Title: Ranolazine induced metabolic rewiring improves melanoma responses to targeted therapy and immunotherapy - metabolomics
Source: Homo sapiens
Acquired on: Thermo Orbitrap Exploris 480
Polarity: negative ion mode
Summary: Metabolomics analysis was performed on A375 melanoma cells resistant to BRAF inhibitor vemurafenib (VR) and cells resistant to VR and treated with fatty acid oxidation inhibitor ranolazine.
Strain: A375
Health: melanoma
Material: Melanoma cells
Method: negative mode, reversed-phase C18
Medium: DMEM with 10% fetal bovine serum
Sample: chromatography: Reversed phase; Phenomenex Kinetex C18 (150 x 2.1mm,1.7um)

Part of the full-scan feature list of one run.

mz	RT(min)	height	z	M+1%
307.140	1.89	6.1e4	-	-
286.202	1.89	5.9e4	-	-
388.169	1.89	5.9e4	-	-
313.129	1.90	4.8e5	1	21
299.113	1.90	3.0e5	1	20
341.179	1.90	1.3e5	-	-
225.077	1.90	1.2e5	-	-
295.137	1.90	8.9e4	-	-
290.197	1.90	7.8e4	-	-
376.161	1.90	6.4e4	-	-
349.142	1.90	5.8e4	-	-
161.100	1.90	4.2e5	1	11
297.135	1.90	1.8e5	-	-
339.003	1.90	1.5e5	-	-
375.239	1.90	6.9e4	-	-
405.177	1.90	6.2e4	-	-
283.119	1.91	6.2e5	1	16
359.066	1.91	4.7e5	-	-
165.041	1.91	2.4e5	-	-
387.166	1.91	2.2e5	-	-
431.192	1.91	1.9e5	-	-
371.207	1.91	1.6e5	-	-
283.137	1.91	1.4e5	-	-
353.233	1.91	1.1e5	-	-
369.155	1.91	1.1e5	-	-
213.056	1.91	1.1e5	-	-
379.197	1.91	8.0e4	-	-
209.118	1.91	7.1e4	-	-
385.151	1.91	6.9e4	-	-
540.368	1.91	5.9e4	-	-
301.129	1.91	6.2e5	1	20
534.984	1.91	2.9e5	-	-
361.150	1.91	2.3e5	-	-
506.990	1.91	1.9e5	-	-
403.234	1.91	1.1e5	-	-
442.994	1.91	9.3e4	-	-
111.045	1.91	8.2e4	-	-
235.098	1.91	6.5e4	-	-
434.167	1.91	5.9e4	-	-
182.989	1.92	1.8e5	-	-
310.164	1.92	1.7e5	-	-
225.150	1.92	1.3e5	-	-
434.203	1.92	7.0e4	-	-
193.087	1.92	6.8e4	-	-
378.141	1.92	5.2e4	-	-
106.041	1.92	3.8e5	-	-
277.184	1.92	2.6e5	-	-
373.150	1.92	2.5e5	-	-
347.171	1.92	2.1e5	-	-
573.292	1.92	1.0e5	-	-
285.207	1.92	8.6e4	-	-
267.160	1.92	7.2e4	-	-
595.289	1.92	6.8e4	-	-
99.045	1.92	1.9e5	-	-
309.153	1.92	1.8e5	-	-
307.159	1.92	1.7e5	-	-
241.181	1.92	7.3e4	-	-
457.208	1.92	7.1e4	-	-
489.234	1.92	6.0e4	-	-
153.056	1.92	5.9e4	-	-
503.250	1.92	5.5e4	-	-
143.035	1.92	5.2e4	-	-
487.219	1.92	5.1e4	-	-
222.121	1.93	5.5e5	1	15
373.187	1.93	4.3e5	1	21
333.135	1.93	3.9e5	-	-
239.092	1.93	3.2e5	-	-
144.045	1.93	2.9e5	-	-
365.141	1.93	2.6e5	-	-
201.150	1.93	2.3e5	-	-
350.126	1.93	1.9e5	-	-
347.151	1.93	1.5e5	-	-
266.148	1.93	1.2e5	-	-
313.115	1.93	1.1e5	-	-
177.092	1.93	9.3e4	-	-
461.203	1.93	8.7e4	-	-
251.113	1.93	7.9e4	-	-
476.979	1.93	7.7e4	-	-
283.104	1.93	5.7e5	1	9
146.966	1.93	5.3e5	-	-
359.135	1.93	1.2e5	-	-
238.098	1.93	1.1e5	-	-
404.310	1.93	9.8e4	-	-
241.217	1.93	9.3e4	-	-
284.103	1.93	7.9e4	-	-
325.129	1.93	6.8e4	-	-
475.255	1.93	6.8e4	-	-
420.188	1.93	6.2e4	-	-
335.021	1.93	6.0e4	-	-
361.063	1.93	5.3e4	-	-
295.155	1.93	5.3e4	-	-
403.197	1.94	3.4e5	1	21
321.174	1.94	3.1e5	-	-
273.075	1.94	9.2e4	-	-
348.221	1.94	8.9e4	-	-
397.187	1.94	6.9e4	-	-
275.169	1.94	6.6e4	-	-
173.082	1.94	5.3e4	-	-
357.192	1.94	2.9e5	-	-
555.273	1.94	2.6e5	-	-
317.197	1.94	2.2e5	-	-
249.150	1.94	1.1e5	-	-
419.229	1.94	8.9e4	-	-
151.040	1.94	8.8e4	-	-
461.239	1.94	8.6e4	-	-
418.216	1.94	6.3e4	-	-
571.289	1.95	2.3e5	-	-
447.224	1.95	9.7e4	-	-
161.936	1.95	6.5e4	-	-
379.156	1.95	6.0e5	1	18
522.284	1.95	2.3e5	1	44
587.307	1.95	2.1e5	-	-
447.144	1.95	1.2e5	-	-
208.105	1.95	1.0e5	-	-
496.268	1.95	9.9e4	-	-
369.127	1.95	8.8e4	-	-
279.164	1.96	6.9e5	-	-
129.092	1.96	3.9e5	-	-
305.033	1.96	1.6e5	-	-
385.187	1.96	1.4e5	-	-
185.155	1.96	1.3e5	-	-
119.947	1.96	8.2e4	-	-
359.171	1.96	5.8e5	1	22
253.145	1.96	4.2e5	-	-
597.305	1.96	4.1e5	1	28
491.192	1.96	3.6e5	1	29
169.087	1.96	2.3e5	-	-
138.020	1.96	2.2e5	-	-
323.169	1.96	2.0e5	-	-
477.177	1.96	2.0e5	-	-
287.186	1.96	2.0e5	-	-
333.192	1.96	1.7e5	-	-
211.134	1.96	1.6e5	-	-
396.146	1.96	1.6e5	-	-
347.207	1.96	1.4e5	-	-
208.109	1.96	1.4e5	-	-
413.182	1.96	1.1e5	-	-
434.237	1.96	1.1e5	-	-
410.237	1.96	1.1e5	-	-
359.207	1.96	1.0e5	-	-
399.166	1.96	9.4e4	-	-
475.219	1.96	8.9e4	-	-
301.202	1.96	8.1e4	-	-
270.208	1.96	6.4e4	-	-
305.161	1.96	5.9e4	-	-
153.092	1.96	5.4e4	-	-
331.176	1.97	2.1e5	-	-
291.200	1.97	2.1e5	-	-
150.002	1.97	1.8e5	-	-
284.268	1.97	1.7e5	-	-
209.155	1.97	1.0e5	-	-
417.229	1.97	9.6e4	-	-
386.237	1.97	9.4e4	-	-
405.213	1.97	9.3e4	-	-
149.061	1.97	6.5e4	-	-
373.223	1.97	6.2e4	-	-
281.249	1.97	5.9e4	-	-
433.263	1.97	5.9e4	-	-
540.367	1.97	5.4e4	-	-
385.223	1.97	5.3e4	-	-
305.216	1.97	1.8e5	-	-
279.124	1.97	1.2e5	-	-
271.155	1.97	2.0e5	-	-
399.202	1.97	1.3e5	-	-
355.176	1.97	1.1e5	-	-
459.260	1.97	1.1e5	-	-
481.247	1.97	1.0e5	-	-
256.192	1.97	9.4e4	-	-
483.273	1.97	8.7e4	-	-
435.278	1.97	8.4e4	-	-
487.255	1.97	7.7e4	-	-
427.198	1.97	7.7e4	-	-
393.172	1.98	6.1e5	1	20
421.227	1.98	4.3e5	-	-
389.182	1.98	3.2e5	1	21
403.306	1.98	2.7e5	-	-
415.197	1.98	2.7e5	1	26
401.182	1.98	2.1e5	-	-
401.218	1.98	1.9e5	-	-
377.299	1.98	1.7e5	-	-
410.162	1.98	1.6e5	-	-
339.236	1.98	1.5e5	-	-
337.184	1.98	1.5e5	-	-
461.159	1.98	1.4e5	-	-
306.197	1.98	1.3e5	-	-
183.013	1.98	1.0e5	-	-
335.190	1.98	9.4e4	-	-
383.143	1.98	9.0e4	-	-
525.201	1.98	8.8e4	-	-
216.854	1.98	8.8e4	-	-
419.247	1.98	8.4e4	-	-
81.296	1.98	7.8e4	-	-
445.354	1.98	7.8e4	-	-
180.924	1.98	7.7e4	-	-
501.110	1.98	7.4e4	-	-
297.171	1.98	7.4e4	-	-
171.066	1.98	6.8e4	-	-
832.513	1.98	6.8e4	-	-
419.192	1.98	2.6e5	-	-
323.190	1.98	2.4e5	-	-
